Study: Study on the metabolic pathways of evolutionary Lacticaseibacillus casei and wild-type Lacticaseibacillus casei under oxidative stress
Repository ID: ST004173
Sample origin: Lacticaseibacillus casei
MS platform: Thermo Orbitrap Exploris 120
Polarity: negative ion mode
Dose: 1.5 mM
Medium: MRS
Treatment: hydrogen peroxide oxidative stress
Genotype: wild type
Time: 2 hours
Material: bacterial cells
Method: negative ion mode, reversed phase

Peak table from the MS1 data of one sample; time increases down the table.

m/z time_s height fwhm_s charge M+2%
729.344 194 6.5e5 2 1 -
274.120 194 6.5e5 2 - -
862.862 194 5.1e5 3 2 -
427.257 194 5.1e5 3 - -
712.308 194 5.0e5 2 2 -
600.300 194 4.9e5 2 - -
691.307 194 4.2e5 4 1 -
691.236 194 3.1e6 2 1 8
279.099 194 2.4e6 2 1 -
456.247 194 2.3e6 2 1 -
261.088 194 1.4e6 2 1 -
474.221 194 1.2e6 3 - -
385.173 194 9.1e5 4 1 -
372.214 194 8.5e5 2 - -
201.125 194 7.4e5 2 - -
443.193 194 6.6e5 2 - -
685.315 194 6.0e5 4 - -
431.215 194 5.8e5 2 - -
483.258 194 5.0e5 3 - -
445.195 194 4.7e5 6 - -
612.264 194 4.1e5 2 - -
356.147 195 2.7e6 2 1 -
550.251 195 6.6e5 2 2 -
556.275 195 6.1e5 2 - -
459.210 195 5.8e5 2 - -
596.273 195 5.6e5 3 2 -
557.260 195 4.7e5 5 - -
495.223 195 8.5e5 2 1 -
454.231 195 8.5e5 5 1 -
614.352 195 6.6e5 4 1 -
778.345 195 5.4e5 2 1 -
802.866 195 4.6e5 3 2 -
569.295 195 3.4e6 2 1 7
369.215 195 2.4e6 2 1 -
884.403 195 2.4e6 2 1 -
355.199 195 2.3e6 2 1 -
509.274 195 2.3e6 2 1 -
633.291 195 2.0e6 2 - -
608.225 195 8.9e5 2 - -
754.377 195 5.5e5 2 - -
498.177 195 4.4e5 2 - -
360.142 195 4.3e5 2 - -
364.188 195 4.2e5 3 - -
553.300 196 5.4e5 2 - -
222.077 196 2.4e6 2 1 -
209.046 196 9.2e5 2 - -
809.879 196 8.5e5 2 2 -
679.343 196 6.8e5 2 1 -
866.376 196 4.6e5 3 2 -
158.082 196 2.1e6 2 - -
284.162 196 1.6e6 6 - -
246.135 196 1.1e6 3 - -
350.136 196 1.1e6 2 1 -
634.289 196 9.2e5 3 1 -
284.126 196 8.9e5 3 - -
156.103 196 7.9e5 4 - -
314.173 196 6.3e5 4 - -
344.219 196 5.2e5 2 - -
405.178 196 4.5e5 2 - -
901.908 196 4.3e5 2 - -
437.179 196 4.1e5 3 - -
407.157 196 1.4e6 2 1 -
844.867 196 1.3e6 2 1 -
812.382 196 1.1e6 2 1 14
552.232 196 9.6e5 3 1 -
457.195 196 6.6e5 6 - -
656.363 196 6.4e5 2 - -
380.147 196 6.0e5 3 - -
401.205 196 5.7e5 7 - -
509.238 196 4.7e5 2 - -
663.301 197 1.5e6 2 1 -
934.467 197 7.7e5 2 1 18
751.329 197 7.5e5 2 1 -
780.853 197 7.2e5 2 2 -
292.131 197 7.1e5 2 - -
657.274 197 5.5e5 2 2 -
293.151 197 5.2e5 2 - -
640.296 197 3.4e6 2 1 -
364.128 197 1.5e6 2 1 30
336.121 197 1.2e6 3 1 -
499.217 197 1.1e6 3 1 -
719.306 197 4.5e5 3 2 -
71.368 197 4.1e5 2 - -
303.063 197 1.7e6 2 1 -
997.461 197 1.6e6 2 1 13
596.305 197 1.5e6 2 1 -
369.178 197 1.4e6 2 1 -
298.178 197 1.2e6 4 1 -
385.209 197 1.1e6 5 1 -
413.205 197 7.8e5 4 - -
864.461 197 5.5e5 2 1 -
457.243 197 5.3e5 2 - -
566.294 197 4.4e5 2 - -
74.705 197 4.2e5 2 - -
638.280 197 1.3e6 3 2 -
954.459 197 8.4e5 2 1 -
585.254 197 7.8e5 4 - -
513.269 197 7.8e5 3 1 -
900.952 197 6.0e5 3 2 -
371.194 197 4.7e5 4 - -
